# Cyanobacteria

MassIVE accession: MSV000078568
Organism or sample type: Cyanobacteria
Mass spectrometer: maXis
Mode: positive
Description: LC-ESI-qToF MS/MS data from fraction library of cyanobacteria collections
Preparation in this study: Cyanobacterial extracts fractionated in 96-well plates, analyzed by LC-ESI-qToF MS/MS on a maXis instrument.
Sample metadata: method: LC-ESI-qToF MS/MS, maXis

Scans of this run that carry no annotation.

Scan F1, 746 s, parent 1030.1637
158.9601 | 167 / 226.9484 | 252 / 265.0902 | 91 / 422.8968 | 92 / 430.9225 | 148 / 494.5653 | 133 / 495.5780 | 127 / 522.5955 | 999 / 523.5995 | 278 / 524.6016 | 118

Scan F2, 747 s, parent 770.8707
158.9626 | 375 / 226.9503 | 999 / 227.9526 | 129 / 362.9290 | 428 / 430.9121 | 647 / 498.9011 | 339 / 566.8887 | 420 / 567.8938 | 134 / 634.8799 | 227 / 702.8562 | 199

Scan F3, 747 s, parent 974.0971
226.9524 | 593 / 362.9287 | 416 / 430.9152 | 203 / 466.5354 | 673 / 467.5370 | 270 / 494.5679 | 999 / 495.5672 | 236 / 496.5608 | 130 / 702.8631 | 172 / 838.8461 | 227

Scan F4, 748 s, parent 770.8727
109.0806 | 96 / 158.9633 | 332 / 226.1274 | 73 / 226.9498 | 999 / 294.9379 | 105 / 362.9245 | 222 / 430.9123 | 517 / 498.9030 | 310 / 566.8867 | 354 / 634.8760 | 169

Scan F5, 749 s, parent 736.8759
158.9661 | 146 / 226.9501 | 999 / 227.9520 | 109 / 362.9250 | 172 / 430.9081 | 411 / 437.8925 | 111 / 494.5591 | 106 / 498.8956 | 176 / 566.8895 | 165 / 734.5342 | 139

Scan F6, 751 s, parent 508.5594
163.9443 | 27 / 226.9597 | 39 / 256.2665 | 69 / 284.3018 | 35 / 301.9253 | 25 / 413.2953 | 26 / 441.3163 | 31 / 447.9168 | 24 / 506.5368 | 24 / 508.5587 | 999

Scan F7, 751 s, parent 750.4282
226.9564 | 185 / 333.0755 | 136 / 430.9243 | 191 / 686.4470 | 152 / 693.3817 | 153 / 709.3954 | 999 / 710.4062 | 542 / 711.4011 | 742 / 712.4041 | 191 / 734.3741 | 145
